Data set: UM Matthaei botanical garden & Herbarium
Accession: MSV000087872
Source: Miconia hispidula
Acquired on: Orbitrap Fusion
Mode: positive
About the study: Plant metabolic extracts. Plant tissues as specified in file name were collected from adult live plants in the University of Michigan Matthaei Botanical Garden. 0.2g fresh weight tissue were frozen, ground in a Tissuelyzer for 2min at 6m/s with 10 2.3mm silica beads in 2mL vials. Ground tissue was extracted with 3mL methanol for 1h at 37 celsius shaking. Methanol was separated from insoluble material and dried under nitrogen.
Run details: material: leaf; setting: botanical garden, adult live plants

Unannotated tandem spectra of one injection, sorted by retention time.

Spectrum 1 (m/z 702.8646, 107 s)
226.951/100
362.926/20
158.964/17
90.977/10
294.939/6
430.914/6

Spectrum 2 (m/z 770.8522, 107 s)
226.951/100
362.926/25
158.964/15
430.914/12
90.977/10
294.939/6

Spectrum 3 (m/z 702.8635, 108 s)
226.951/100
362.926/19
158.964/15
90.977/9
294.939/6
430.915/5

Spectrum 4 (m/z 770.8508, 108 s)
226.951/100
362.926/41
430.913/28
158.964/10
294.939/6
498.903/3

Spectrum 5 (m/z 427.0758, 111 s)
261.028/100
279.039/62
321.049/45
427.076/20
291.039/19
219.018/14
201.007/13
243.018/12
273.027/10
265.024/10

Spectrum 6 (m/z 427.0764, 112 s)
261.028/100
279.039/58
321.050/41
291.037/23
427.076/18
243.018/16
201.008/14
265.023/14
219.018/14
189.007/13

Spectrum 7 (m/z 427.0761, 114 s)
261.028/100
279.039/62
321.049/41
427.074/24
291.038/21
265.023/19
243.018/16
201.006/15
189.008/13
219.018/11

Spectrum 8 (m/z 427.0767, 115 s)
261.028/100
279.038/58
321.049/41
427.078/22
291.039/20
219.018/20
265.024/18
243.018/18
189.008/15
273.030/11

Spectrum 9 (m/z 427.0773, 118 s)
261.028/100
279.038/57
265.105/52
321.049/34
265.023/20
291.040/16
243.018/16
189.007/15
219.017/14
201.007/13

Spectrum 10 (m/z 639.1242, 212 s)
339.039/100
357.049/74
477.068/37
279.019/8
237.006/6
219.016/6
549.278/6
343.178/6
378.870/5
385.057/5

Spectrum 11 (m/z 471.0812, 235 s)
425.148/100
323.116/45
381.075/30
177.055/24
399.086/23
305.107/21
425.077/15
365.127/14
341.126/12
441.170/12

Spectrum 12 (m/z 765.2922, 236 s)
409.183/100
379.099/23
409.111/13
185.042/6
247.057/3

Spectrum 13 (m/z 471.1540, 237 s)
425.148/100
323.116/45
305.106/15
365.126/14
341.127/11
471.154/7
443.158/4
381.076/4
158.997/4

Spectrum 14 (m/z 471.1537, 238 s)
425.148/100
323.116/38
299.043/23
365.127/13
305.106/12
281.034/12
341.128/10
425.079/8
471.158/6
443.155/5

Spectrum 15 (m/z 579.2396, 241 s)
191.029/100
62.982/86
411.199/19

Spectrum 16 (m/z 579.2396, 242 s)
191.029/100
62.982/75
411.199/19

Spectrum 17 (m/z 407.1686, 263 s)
228.168/100
227.164/49
407.167/32
192.146/22
210.157/18
191.143/12
121.101/12
209.154/9
122.105/9
85.029/3

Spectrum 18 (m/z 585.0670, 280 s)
423.013/100
351.028/21
585.068/18
329.047/5
358.137/3
376.148/3

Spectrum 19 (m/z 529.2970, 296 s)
195.099/100
207.099/56
165.088/50
223.130/41
283.151/32
225.109/30
183.099/28
177.089/25
433.217/20
237.109/19

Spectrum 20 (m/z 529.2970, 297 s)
195.099/100
207.099/53
165.088/52
223.130/46
225.109/33
177.088/30
283.150/29
433.216/24
357.163/23
183.099/23

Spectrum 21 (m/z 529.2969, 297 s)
239.124/100
195.099/70
163.072/37
207.098/30
165.089/21
223.130/20
271.151/18
177.089/17
283.152/14
225.109/11

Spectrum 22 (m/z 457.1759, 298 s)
411.169/100
429.180/66
237.027/7
457.181/6
309.135/6
278.725/4
437.883/4
176.152/4
278.222/4
445.373/4

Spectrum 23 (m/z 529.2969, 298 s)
239.125/100
195.099/46
163.073/41
271.151/14
165.088/13
207.099/11
209.114/9
227.126/5
350.772/4
269.137/4

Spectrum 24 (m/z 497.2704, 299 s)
239.125/100
163.073/49
195.099/48
207.098/20
165.088/12
227.125/10
209.113/8
177.088/8
271.151/7
283.152/7

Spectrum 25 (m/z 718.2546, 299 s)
191.070/100
209.081/73
151.039/41
387.144/33
336.416/21
181.049/21
177.054/20
181.086/17
355.116/16
137.060/15

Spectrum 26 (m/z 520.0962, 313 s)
467.068/100
497.080/85
479.068/49
449.057/34
485.075/9
278.690/8
90.037/7
130.149/7
172.188/6

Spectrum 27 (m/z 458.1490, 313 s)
411.111/100
137.060/71
313.143/34
331.154/25
151.075/23
189.091/19
285.113/14
423.114/13
161.061/12
343.155/12

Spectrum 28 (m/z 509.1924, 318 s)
349.153/100
463.185/83
481.196/28
331.142/28
509.192/13
367.166/10
219.019/7
237.029/7
372.170/5
463.251/4

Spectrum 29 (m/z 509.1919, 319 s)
463.184/100
349.153/97
481.196/30
331.141/17
441.246/11
509.185/9
323.673/7
50.016/5
60.062/5

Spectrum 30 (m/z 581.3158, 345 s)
177.088/100
207.099/92
163.073/50
411.160/32
367.135/23
283.152/21
253.141/18
381.152/15
379.138/14
209.115/13
